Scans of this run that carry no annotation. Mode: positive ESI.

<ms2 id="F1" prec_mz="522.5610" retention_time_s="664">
<Mz>265.2648 267.2619 268.2823 270.2715 271.2890 272.2979 281.8255 282.2768 284.3029 286.2948 308.3060 340.3241 369.4137 439.8447 467.4020 473.2635 485.3348 506.5277 519.3093 519.3838 519.5508 522.5659</Mz>
<ab>7 8 7 7 4 5 4 8 12 6 5 6 8 7 4 5 6 11 5 8 5 100</ab>
</ms2>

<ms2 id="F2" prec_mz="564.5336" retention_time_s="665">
<Mz>241.2798 268.3040 269.3111 282.2801 283.2870 296.2773 299.2956 301.3171 309.3709 310.3141 328.3286 329.3315 343.1404 410.3566 425.9852 439.8046 458.6782 485.4893 487.4014 528.4811 561.4007 562.5762</Mz>
<ab>14 93 25 38 21 12 10 10 14 100 30 18 14 11 13 10 15 10 11 14 19 16</ab>
</ms2>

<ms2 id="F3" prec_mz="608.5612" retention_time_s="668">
<Mz>153.1415 265.2192 276.1613 293.2392 299.2811 317.2910 335.2947 336.2985 338.2459 352.3190 353.3278 427.4073 477.5025 529.4927 552.5173 554.5420 574.5794 587.5658 588.5820 590.5918 605.5372 606.5179</Mz>
<ab>16 11 16 11 18 28 100 26 11 65 21 11 13 11 12 14 14 16 30 27 15 13</ab>
</ms2>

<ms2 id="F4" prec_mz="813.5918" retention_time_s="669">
<Mz>150.1284 169.0919 263.0891 309.2133 311.2454 313.2719 325.1050 335.2630 353.2708 390.4219 511.3307 573.4188 579.2852 589.4753 590.4789 591.4943 592.5045 698.6112 716.6360 729.5604 794.6567 811.6855</Mz>
<ab>12 7 7 7 7 8 7 7 17 7 7 7 9 14 9 100 22 7 7 9 8 25</ab>
</ms2>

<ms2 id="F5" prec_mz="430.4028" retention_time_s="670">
<Mz>150.1332 246.9065 265.0261 317.3137 385.2124 385.8757 388.3088 427.4205 430.4092</Mz>
<ab>19 21 9 14 11 24 7 5 100</ab>
</ms2>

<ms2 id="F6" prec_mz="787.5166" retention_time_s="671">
<Mz>195.0026 236.1488 361.2143 459.3976 496.3834 514.4067 515.3840 613.4823 614.4864 615.4896 616.4995 626.8911 663.4409 725.6198 751.5384 752.5522 769.4861 770.5210 771.5212 776.6544 784.5186 785.6329</Mz>
<ab>51 100 19 22 34 65 34 87 63 41 26 20 32 22 26 22 64 33 21 24 24 30</ab>
</ms2>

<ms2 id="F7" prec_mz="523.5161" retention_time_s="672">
<Mz>150.1353 239.2431 253.2622 254.9743 256.2890 258.2418 267.2894 268.2809 280.6924 282.2810 283.2881 285.2963 286.3056 296.2950 297.3139 299.3129 314.2327 367.1506 380.8335 441.7987 462.4676 521.3017</Mz>
<ab>22 15 17 14 14 20 13 31 15 100 20 20 17 45 16 24 22 15 14 13 15 19</ab>
</ms2>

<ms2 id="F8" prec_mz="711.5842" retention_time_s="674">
<Mz>216.0448 261.1592 268.3259 283.2506 284.2926 312.3260 319.8509 328.2388 337.3438 352.1254 380.3526 389.2011 431.3832 551.3342 562.5566 570.4156 613.4880 637.3243 691.6299 707.4496 709.5684 711.5823</Mz>
<ab>3 3 3 4 3 4 4 3 3 3 3 3 3 3 4 3 3 4 3 4 11 100</ab>
</ms2>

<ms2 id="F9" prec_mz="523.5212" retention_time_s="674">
<Mz>233.2192 240.1523 253.2621 254.2563 254.7402 266.2936 267.2904 268.2685 269.2767 270.3093 271.3205 281.2992 282.2829 283.2852 284.2814 285.2993 286.3072 296.2990 299.3058 300.3190 313.3294 399.3394</Mz>
<ab>7 7 6 21 10 6 13 52 12 8 8 19 100 22 7 12 10 16 8 11 6 8</ab>
</ms2>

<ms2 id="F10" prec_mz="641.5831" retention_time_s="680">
<Mz>255.2594 283.2613 363.2403 377.2841 380.2739 380.3610 398.2446 491.4628 496.3219 528.5690 531.3572 543.5191 546.3166 560.5023 571.3599 571.5275 577.5782 585.5410 637.5818 638.5582 639.5560 641.5751</Mz>
<ab>17 15 14 22 10 12 10 21 16 11 17 19 15 10 12 10 15 13 15 14 26 100</ab>
</ms2>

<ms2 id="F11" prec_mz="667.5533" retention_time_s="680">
<Mz>166.0883 240.2709 295.2730 298.2819 337.3438 379.2429 379.3546 383.1383 411.2868 432.2972 440.2116 459.4704 496.2661 551.4482 618.6264 624.7383 637.0507 663.6444 664.4493 665.5589 665.6522 667.5510</Mz>
<ab>4 3 3 3 4 3 4 3 4 3 3 4 5 3 5 5 4 3 6 6 8 100</ab>
</ms2>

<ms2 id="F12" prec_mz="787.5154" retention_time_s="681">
<Mz>195.0044 236.1514 313.2657 380.3609 514.3965 553.5817 575.5179 613.4843 614.4801 615.4962 616.5081 628.5840 725.6541 737.5367 753.6704 769.5123 770.5120 783.6548 784.1793 784.8757 785.4961 785.6876</Mz>
<ab>79 35 35 19 43 21 19 100 42 52 43 19 46 21 28 37 69 54 20 24 74 34</ab>
</ms2>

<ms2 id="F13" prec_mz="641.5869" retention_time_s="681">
<Mz>138.9337 283.2720 303.7119 319.3267 328.3081 354.2217 377.3831 415.4471 424.3159 515.5339 522.2715 529.4341 569.5474 581.5682 593.5895 595.6724 621.3969 625.5671 638.4427 639.3697 639.5651 641.5823</Mz>
<ab>9 18 11 13 16 11 17 11 14 21 13 15 13 21 11 9 11 13 11 25 11 100</ab>
</ms2>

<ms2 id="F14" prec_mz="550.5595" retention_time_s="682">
<Mz>156.0979 199.0143 207.1714 227.1171 241.9535 284.3007 285.2959 312.3147 331.3412 376.1829 459.4704 475.4710 481.3827 495.0446 495.2432 495.9953 504.5212 506.3268 508.3944 532.5481 547.5174 548.5197</Mz>
<ab>18 13 20 23 17 100 42 23 15 14 14 15 17 14 21 15 15 15 14 17 14 44</ab>
</ms2>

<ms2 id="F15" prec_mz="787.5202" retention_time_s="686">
<Mz>195.0046 239.1556 308.2785 313.2842 439.3502 575.4991 583.5683 597.4949 613.4720 614.4893 615.4966 616.5051 751.6571 757.1057 769.5070 770.5078 776.6345 783.6641 784.6713 785.5113 785.6516 787.5091</Mz>
<ab>31 17 17 18 18 42 17 28 100 33 65 33 17 19 77 36 19 26 20 37 23 40</ab>
</ms2>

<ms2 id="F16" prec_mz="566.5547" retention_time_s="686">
<Mz>205.1944 240.2709 268.3040 269.3104 270.3030 282.2887 284.2922 299.3018 309.3478 310.3232 312.3034 328.3188 328.8396 329.3185 337.8591 418.9625 495.8108 546.5252 548.5410 549.5344 550.5263 563.5247</Mz>
<ab>8 7 100 21 8 22 7 8 9 19 7 50 13 15 11 8 7 7 8 9 9 7</ab>
</ms2>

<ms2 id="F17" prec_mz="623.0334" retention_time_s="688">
<Mz>247.9392 267.9450 268.3154 269.9386 289.9436 290.9334 291.9484 331.9637 336.9549 373.9615 393.9811 413.9783 414.9924 415.9745 455.9832 457.9857 475.9963 477.9861 540.0097 542.0167 558.0185 623.0327</Mz>
<ab>7 8 6 9 8 10 8 9 7 6 14 27 7 21 9 6 17 27 50 8 22 100</ab>
</ms2>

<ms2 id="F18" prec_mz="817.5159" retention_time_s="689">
<Mz>353.2678 579.2811 580.2875 591.4991 592.5010 593.5057 815.6804 817.5132</Mz>
<ab>6 12 3 100 36 8 3 31</ab>
</ms2>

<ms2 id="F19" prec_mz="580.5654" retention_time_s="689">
<Mz>240.2728 241.2724 242.2808 251.2322 255.2899 280.2333 282.2906 298.3084 300.2945 301.2839 302.2805 308.0598 310.3015 312.3260 421.3667 519.4927 521.5433 527.3534 556.7057 562.3903 562.5875 563.5516</Mz>
<ab>100 23 10 11 13 11 11 14 71 22 11 13 12 10 13 10 14 18 12 10 11 15</ab>
</ms2>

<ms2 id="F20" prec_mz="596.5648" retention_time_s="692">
<Mz>171.9386 209.2040 227.2228 239.2444 268.3036 269.3046 276.0977 293.2719 310.3142 311.3354 313.2955 324.2436 328.3228 329.3209 490.5447 561.5504 578.5589 579.5650 580.5540 593.5739 594.5253 596.5640</Mz>
<ab>14 15 22 17 100 35 14 14 65 15 17 12 62 23 13 25 77 30 31 24 17 37</ab>
</ms2>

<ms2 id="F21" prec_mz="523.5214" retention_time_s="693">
<Mz>149.0283 213.0663 225.2345 226.2246 238.2519 239.2444 253.2570 266.2873 267.1264 268.2684 278.9223 282.2870 285.2926 293.2789 299.3066 300.3110 307.7131 364.8336 423.4366 441.2897 520.4023 520.5030</Mz>
<ab>15 13 16 14 42 13 15 22 15 61 16 100 18 15 15 18 15 19 18 14 15 14</ab>
</ms2>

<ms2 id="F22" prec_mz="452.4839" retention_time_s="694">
<Mz>179.0397 211.0891 228.0306 228.2372 233.1218 256.2658 265.1610 290.1473 299.3066 312.3260 318.2569 354.3897 367.1995 368.4342 369.1320 382.4150 410.1888 448.2129 449.2661 450.4213 450.7265 452.4838</Mz>
<ab>1 1 1 11 2 4 2 1 2 4 2 2 2 1 1 1 1 2 1 1 1 100</ab>
</ms2>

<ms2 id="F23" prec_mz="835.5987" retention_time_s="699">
<Mz>270.9897 301.2065 311.2904 329.0291 338.4100 377.2964 539.3199 540.3179 551.3188 552.3076 583.2570 584.2354 601.5677 622.4460 655.9651 659.5682 660.5687 695.5145 701.6191 786.8593 832.1842 835.5948</Mz>
<ab>4 4 3 5 3 3 11 9 7 4 36 4 4 4 4 4 4 4 4 4 3 100</ab>
</ms2>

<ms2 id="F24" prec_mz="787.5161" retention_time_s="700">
<Mz>195.0061 236.1487 337.2791 377.3088 495.2574 514.3999 575.5031 576.5509 597.4742 613.4842 614.4949 615.4877 616.5037 713.5847 725.6916 727.6606 769.4959 770.4945 783.6349 784.7036 785.4974 785.7024</Mz>
<ab>78 20 21 18 26 20 45 20 35 100 71 42 36 19 19 23 68 44 20 27 62 42</ab>
</ms2>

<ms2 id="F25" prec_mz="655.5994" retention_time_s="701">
<Mz>205.1031 301.2839 330.2861 337.3555 347.0719 363.3497 394.9441 424.3159 449.2526 548.4493 550.5413 556.5252 563.1767 576.5522 581.5682 592.4563 620.6979 635.5392 636.6325 644.0687 652.5295 655.6009</Mz>
<ab>15 9 8 10 11 10 12 12 11 8 10 8 12 9 9 9 10 9 17 13 8 100</ab>
</ms2>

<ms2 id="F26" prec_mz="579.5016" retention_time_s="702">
<Mz>181.1355 214.1936 240.2807 247.2371 263.2384 268.3127 270.2715 280.2760 282.2846 291.3103 309.2469 311.3129 328.3239 331.3412 339.7599 344.3341 378.3496 380.3610 559.5602 560.5475 575.5883 579.5002</Mz>
<ab>5 5 5 4 7 7 7 7 21 6 6 5 7 5 4 4 4 5 4 12 4 100</ab>
</ms2>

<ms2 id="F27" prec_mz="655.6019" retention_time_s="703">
<Mz>278.2627 293.2719 308.2948 330.2745 339.3488 350.2976 359.2906 392.3640 468.3396 571.4971 572.5948 591.6187 599.5370 600.5676 611.5997 616.5756 634.6075 635.6357 637.6301 641.6121 653.5809 655.5977</Mz>
<ab>18 15 13 13 14 10 10 8 17 14 16 8 9 11 9 23 13 8 8 17 20 100</ab>
</ms2>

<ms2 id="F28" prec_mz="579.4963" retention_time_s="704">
<Mz>185.0166 191.1885 282.2793 283.2720 293.1082 327.3396 328.3312 330.3325 339.3136 343.3294 356.3123 377.2964 503.5051 525.4813 532.5334 540.4620 547.5241 559.5519 563.6003 576.4994 577.5562 579.4955</Mz>
<ab>6 11 8 6 6 10 10 5 11 17 10 5 7 12 4 6 6 16 10 9 8 100</ab>
</ms2>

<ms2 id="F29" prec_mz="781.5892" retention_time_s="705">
<Mz>223.1194 236.1445 237.1587 253.1049 261.2725 297.2480 390.3842 395.3876 434.3672 488.3870 497.3093 498.3217 502.3758 525.3409 614.4722 641.6444 657.5333 681.4149 764.6633 765.6456 767.7015 781.5898</Mz>
<ab>11 12 12 10 9 10 9 10 12 12 23 10 13 20 11 10 10 12 10 22 10 100</ab>
</ms2>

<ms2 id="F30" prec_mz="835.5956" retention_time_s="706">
<Mz>270.9857 286.9855 295.1854 301.2175 319.2470 341.3008 435.3110 507.3536 523.3209 539.3207 540.3252 541.3422 551.3157 552.3274 583.2454 659.5549 660.5629 678.9710 753.9169 831.0203 833.7067 835.5959</Mz>
<ab>1 1 1 1 1 1 1 1 2 13 5 1 10 2 2 4 3 1 1 1 1 100</ab>
</ms2>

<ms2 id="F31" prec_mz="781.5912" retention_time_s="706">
<Mz>195.1396 210.1640 236.1487 240.2511 264.2173 279.2738 289.2035 370.3209 386.3016 419.4386 488.3790 497.3159 525.3458 528.3785 555.5181 613.4739 643.5511 655.6060 751.4510 762.6768 764.6618 781.5812</Mz>
<ab>6 6 10 7 6 10 6 6 6 6 7 17 7 7 9 12 6 7 8 7 10 100</ab>
</ms2>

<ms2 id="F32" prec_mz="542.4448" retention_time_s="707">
<Mz>214.1318 215.1369 216.1478 272.2663 277.0518 277.1792 283.2935 296.2816 299.0641 301.3171 337.2501 373.1107 395.8313 407.4435 431.3965 469.3748 478.7849 500.3347 525.5106 526.5339 540.5484 542.4437</Mz>
<ab>100 40 10 18 14 15 14 13 14 8 8 9 10 10 11 9 17 8 8 11 14 42</ab>
</ms2>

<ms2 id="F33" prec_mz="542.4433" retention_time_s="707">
<Mz>214.1287 215.1328 216.1168 218.1015 255.2492 283.2828 285.2603 304.2453 392.1620 425.9062 459.7984 460.3863 479.4965 485.4753 516.7214 517.3447 521.5433 526.4145 527.4266 539.4948 540.5658 542.4420</Mz>
<ab>100 12 8 10 7 8 7 5 6 5 10 9 7 10 9 6 10 12 7 11 9 24</ab>
</ms2>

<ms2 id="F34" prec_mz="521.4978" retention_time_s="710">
<Mz>151.1367 223.2146 244.1199 244.2693 247.2572 265.2544 267.2723 279.2312 283.2935 320.9920 399.7726 415.2652 450.3747 483.3988 489.4864 500.5058 502.5044 517.3776 518.3806 519.4056 519.4988 521.4997</Mz>
<ab>28 27 27 41 32 22 28 28 28 22 20 30 26 31 22 30 27 20 100 30 23 20</ab>
</ms2>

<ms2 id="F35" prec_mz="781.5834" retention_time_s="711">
<Mz>150.1353 236.1575 240.2116 250.1523 319.2584 341.2930 457.3515 495.2715 497.3105 498.3004 500.3918 525.3431 526.3635 563.4641 613.4861 697.7017 758.1760 761.6652 764.6475 765.6364 779.5248 781.5845</Mz>
<ab>7 4 4 4 4 4 9 5 13 6 5 9 7 4 7 4 5 4 11 7 4 100</ab>
</ms2>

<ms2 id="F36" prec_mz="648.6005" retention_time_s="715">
<Mz>153.1179 226.1921 233.2386 239.2444 243.2045 265.2162 283.1541 313.2842 335.2965 336.3004 352.3231 353.3276 361.2749 412.3864 561.5290 569.5482 575.5272 592.5804 604.6047 613.6146 630.6583 645.4890</Mz>
<ab>17 15 13 13 17 15 15 20 100 40 49 20 16 14 16 13 13 14 17 17 13 18</ab>
</ms2>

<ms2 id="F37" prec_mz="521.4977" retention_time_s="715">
<Mz>237.2274 250.3036 255.2390 266.2416 268.3050 270.3134 271.3100 298.3406 303.1012 337.3555 357.3117 363.7994 403.8359 414.4083 454.4151 459.2654 461.3716 502.3900 518.3601 518.4708 519.2988 519.3989</Mz>
<ab>58 16 40 16 44 72 37 28 70 21 30 16 56 47 35 21 44 100 23 56 60 81</ab>
</ms2>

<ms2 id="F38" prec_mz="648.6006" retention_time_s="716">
<Mz>150.1353 154.1370 195.1486 240.2314 251.2019 266.2624 268.2215 279.2418 289.3011 327.3848 335.2957 336.3118 352.3177 353.3225 356.0717 423.3711 459.4294 461.3760 645.4878 645.6121 646.4756 646.6179</Mz>
<ab>15 14 15 11 16 13 12 14 15 15 100 15 47 47 17 17 14 13 19 14 15 19</ab>
</ms2>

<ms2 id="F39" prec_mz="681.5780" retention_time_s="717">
<Mz>151.1367 243.2045 268.3123 272.2137 278.2840 366.2552 382.2903 383.3755 396.3261 414.3823 416.3050 513.2352 523.9627 547.5689 588.5682 629.5912 643.6482 653.5510 677.3713 677.6519 678.4064 679.4101</Mz>
<ab>57 57 48 48 60 67 50 69 57 48 50 57 74 64 52 48 55 52 71 83 55 100</ab>
</ms2>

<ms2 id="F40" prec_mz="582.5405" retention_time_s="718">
<Mz>240.2746 254.2623 268.2901 282.2825 283.2720 288.9867 296.2816 298.2750 299.2846 300.2837 302.1476 310.3059 326.3045 327.3034 328.3196 344.3223 354.3297 369.1565 556.5854 557.9999 563.5387 582.5411</Mz>
<ab>36 13 28 39 16 14 14 34 18 43 14 17 100 47 18 18 19 21 14 22 19 17</ab>
</ms2>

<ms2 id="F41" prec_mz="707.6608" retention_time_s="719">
<Mz>209.1487 235.2386 238.1906 256.2380 299.2736 319.2994 320.3071 336.3271 337.3115 354.3369 378.3416 419.3018 506.4990 517.3447 521.5142 591.4017 641.6444 669.6617 672.7338 685.6647 687.6621 705.6405</Mz>
<ab>20 22 31 25 21 100 22 95 24 61 27 29 28 26 24 20 22 21 27 26 22 33</ab>
</ms2>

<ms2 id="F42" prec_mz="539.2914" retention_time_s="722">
<Mz>221.2286 239.2444 255.2528 258.2418 281.3014 282.2818 283.3042 299.3177 309.1165 309.3254 310.3140 313.2910 334.8196 355.0500 365.1624 422.4272 440.8345 485.3629 488.7111 504.4353 537.3102 537.5249</Mz>
<ab>13 18 12 13 25 100 15 16 18 12 12 15 13 13 21 19 14 18 14 19 18 19</ab>
</ms2>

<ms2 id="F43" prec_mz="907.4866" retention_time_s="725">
<Mz>583.2530 584.2560 837.4771 839.4944 840.4971 841.4987 842.5033 907.4765</Mz>
<ab>23 10 4 100 57 18 7 4</ab>
</ms2>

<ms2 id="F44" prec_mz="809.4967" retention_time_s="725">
<Mz>198.9772 216.9935 313.2772 314.2723 341.2056 343.2202 455.2172 479.2045 480.2142 489.2589 511.2389 512.2374 531.2494 539.2860 551.2407 551.5110 631.5019 632.5057 633.5184 634.4952 807.4805 809.4988</Mz>
<ab>31 14 26 6 13 13 4 7 4 11 8 3 5 7 4 7 8 7 3 5 66 100</ab>
</ms2>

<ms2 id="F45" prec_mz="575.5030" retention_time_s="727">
<Mz>221.2286 239.2444 245.2266 263.2469 273.8885 279.1673 301.2286 310.2566 313.2730 319.2698 333.2817 343.1286 461.2758 483.1886 516.2579 553.6267 556.3147 557.3677 560.3363 572.5948 573.5104 575.5016</Mz>
<ab>6 7 14 24 4 3 7 7 7 5 7 9 3 5 9 4 5 10 10 7 5 100</ab>
</ms2>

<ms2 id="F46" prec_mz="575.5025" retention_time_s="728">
<Mz>185.0513 204.9570 236.2565 245.2266 254.9845 262.1078 263.2442 302.9459 312.2697 313.2769 314.2779 315.2845 319.0876 339.0553 358.0954 456.2242 477.3215 481.7884 498.1129 514.6804 514.7961 575.5046</Mz>
<ab>10 10 9 10 10 10 19 10 11 9 11 14 13 9 9 14 9 9 10 9 9 100</ab>
</ms2>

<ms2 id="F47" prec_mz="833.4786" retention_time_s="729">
<Mz>264.9669 265.9817 282.9854 300.9881 313.2790 314.2732 331.2211 359.0369 387.2112 464.8285 469.7339 540.2250 558.0199 575.4987 577.2330 578.2382 595.2494 596.2466 608.7026 647.9410 831.4662 833.4823</Mz>
<ab>11 5 13 27 18 7 5 6 6 5 5 5 6 5 46 10 37 10 6 5 15 100</ab>
</ms2>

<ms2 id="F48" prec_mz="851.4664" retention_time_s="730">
<Mz>282.9744 300.9868 313.2843 528.9502 556.8110 577.2360 578.2452 582.9145 606.8168 609.4420 660.7902 674.0634 705.3538 717.3700 738.9743 764.2965 828.4864 833.4810 833.9810 834.4795 835.4642 842.9844</Mz>
<ab>39 39 27 32 28 100 42 26 27 27 28 33 42 30 28 37 27 89 39 50 32 38</ab>
</ms2>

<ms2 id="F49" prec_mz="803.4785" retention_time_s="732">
<Mz>228.9770 313.2750 314.2806 319.2022 335.1914 337.2086 353.1993 355.2161 371.2159 449.1970 455.1835 467.2086 473.1976 474.2111 489.1910 490.1898 491.2094 507.2016 547.2357 785.4631 801.4612 803.4787</Mz>
<ab>16 52 22 26 18 48 44 22 58 15 14 24 83 20 46 14 19 19 19 21 50 100</ab>
</ms2>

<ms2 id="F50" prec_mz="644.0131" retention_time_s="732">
<Mz>250.9393 292.0397 313.2053 313.8373 314.0068 325.9331 330.0429 343.0646 372.8029 386.0385 394.0578 494.1373 516.5042 528.5691 537.0986 553.1469 553.6417 554.6171 559.8536 578.4824 583.7377 644.0057</Mz>
<ab>29 29 35 27 27 29 35 29 33 27 28 36 29 29 31 31 39 35 32 30 31 100</ab>
</ms2>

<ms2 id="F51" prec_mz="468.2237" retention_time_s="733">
<Mz>220.8874 246.9335 296.1829 310.8696 312.8236 312.9364 313.9390 319.1983 343.8966 347.0891 363.8237 384.6801 387.7186 402.7695 403.4773 409.7757 412.7066 413.2232 414.2137 421.2122 421.7168 443.1574</Mz>
<ab>39 39 38 39 36 69 40 48 48 36 37 55 36 48 36 39 100 40 44 65 79 36</ab>
</ms2>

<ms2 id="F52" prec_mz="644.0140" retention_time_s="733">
<Mz>325.1740 346.7751 351.7307 353.0111 392.1620 476.1941 477.1961 480.6907 486.7542 490.1354 505.0081 508.1501 508.6820 542.5685 552.8320 554.2869 555.1576 561.2693 561.6498 594.7083 621.6671 644.0129</Mz>
<ab>21 19 20 21 20 22 19 21 20 19 19 20 20 21 20 19 33 20 21 20 23 100</ab>
</ms2>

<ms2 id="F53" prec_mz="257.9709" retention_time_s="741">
<Mz>138.9638 156.9752 173.9925 180.9229 198.9274 200.9374 208.9552 210.9317 216.9402 218.9332 222.9861 234.9508 235.9485 236.9511 240.9845 241.2501 252.9564 253.9628 254.9671</Mz>
<ab>4 10 8 28 43 14 7 7 26 10 7 100 7 25 7 5 27 6 19</ab>
</ms2>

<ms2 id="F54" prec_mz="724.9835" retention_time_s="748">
<Mz>318.8940 420.1246 469.1401 562.0203 571.7409 575.4048 582.0216 602.0355 603.0383 623.2574 624.9454 637.3887 639.7083 681.9681 683.9597 685.9598 701.9626 702.9749 703.9590 711.9496 712.9609 713.9581</Mz>
<ab>9 12 9 9 12 10 24 13 11 10 10 13 11 14 24 17 100 16 44 36 9 17</ab>
</ms2>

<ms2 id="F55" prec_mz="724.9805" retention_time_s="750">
<Mz>347.8205 435.4441 485.3910 522.0530 538.7888 546.5551 558.8284 562.0120 569.1071 582.0247 603.0341 611.2215 612.2102 645.7199 681.9606 683.9521 701.9631 702.9647 703.9606 711.9598 712.9671 713.9468</Mz>
<ab>8 12 10 8 9 10 9 9 8 14 9 7 7 8 10 20 100 44 36 35 11 20</ab>
</ms2>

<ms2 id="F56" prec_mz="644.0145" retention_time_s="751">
<Mz>323.8764 382.8390 440.0854 442.8176 455.8086 473.8184 488.7533 489.8955 496.0095 500.1209 501.7902 512.0229 512.7155 522.2715 531.7541 533.6815 534.3296 582.7217 584.8009 588.2590 618.3973 644.0099</Mz>
<ab>14 11 14 12 13 11 12 15 11 15 12 16 11 12 12 11 11 12 13 11 13 100</ab>
</ms2>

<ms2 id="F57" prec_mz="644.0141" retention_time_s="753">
<Mz>353.2028 368.8748 401.4440 444.4421 449.7932 451.7692 462.7556 497.7288 499.2374 500.2777 502.2329 507.8054 520.2631 520.7721 544.0989 549.0914 553.6867 554.7372 569.4113 603.0383 612.2778 644.0096</Mz>
<ab>14 12 13 13 10 14 10 12 10 13 14 11 11 12 18 12 10 11 11 12 10 100</ab>
</ms2>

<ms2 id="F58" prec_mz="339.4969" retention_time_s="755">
<Mz>176.9477 198.9903 213.0570 237.8857 258.9499 259.9029 260.8998 270.8692 274.9768 276.9257 277.9146 278.9068 292.9207 294.9171 295.9192 296.9167 300.9649 312.9279 313.9406 314.9239 318.9083 337.9294</Mz>
<ab>15 41 29 15 100 56 22 15 16 21 43 61 17 64 27 29 35 80 55 46 17 18</ab>
</ms2>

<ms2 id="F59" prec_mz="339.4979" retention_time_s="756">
<Mz>174.9831 196.9157 198.9914 201.0518 222.9839 240.9927 254.9456 256.9579 258.9538 259.9028 276.9192 278.9074 294.9222 295.9190 296.9231 300.9668 312.9363 313.9339 318.9380 319.9327 335.9475 337.1682</Mz>
<ab>30 24 28 25 32 65 22 28 52 30 100 56 96 45 73 37 57 49 25 30 22 29</ab>
</ms2>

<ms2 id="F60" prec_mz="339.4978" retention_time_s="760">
<Mz>214.9500 234.9552 236.8741 240.9868 251.8490 258.9486 260.9113 268.3259 276.9199 277.9104 278.9153 282.9571 291.8654 292.9882 294.9242 295.9213 296.9233 300.9565 312.9281 313.9301 314.9297 315.9330</Mz>
<ab>16 38 16 28 17 100 20 16 41 38 42 30 17 34 41 62 69 23 46 40 34 16</ab>
</ms2>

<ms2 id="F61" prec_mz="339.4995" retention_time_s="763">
<Mz>180.9725 198.9862 227.0691 234.9490 245.8588 258.9420 259.9102 272.9447 274.9740 277.9159 278.9088 282.0503 288.9077 290.9038 292.9859 294.9193 295.9255 296.9229 300.9596 312.9362 313.9164 316.9361</Mz>
<ab>40 63 24 26 21 100 40 32 29 24 60 24 34 29 29 62 52 58 53 30 34 37</ab>
</ms2>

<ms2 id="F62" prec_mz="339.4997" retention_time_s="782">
<Mz>198.9874 234.9552 236.9400 240.9414 252.9832 256.9561 258.9587 262.9030 269.9258 276.9204 277.9044 278.9091 282.9533 286.8991 290.1799 294.9232 295.9189 296.9077 304.2009 312.9226 313.9325 314.9353</Mz>
<ab>30 19 19 38 20 24 100 27 24 37 55 50 23 21 27 62 71 35 28 36 55 39</ab>
</ms2>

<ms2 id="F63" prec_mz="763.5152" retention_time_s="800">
<Mz>251.2398 252.2442 261.2272 279.2360 297.2487 313.2780 314.2892 353.2578 591.5002 592.5020 593.5049</Mz>
<ab>11 3 4 10 4 8 4 4 100 45 8</ab>
</ms2>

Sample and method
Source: Cyanobacteria
MS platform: microTOF LC
Preparation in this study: Crude extracts and 75% and 100% MeOH fractions after C8 chromatography; analysed by LC-MS on a microTOF LC instrument.
Method: microTOF LC
Material: culture extract
Setting: freshwater
Study: Freshwater Cyanobacteria Crudes and Fractions University of Hawaii at Manoa
Tags: Freshwater Cyanobacteria
Repository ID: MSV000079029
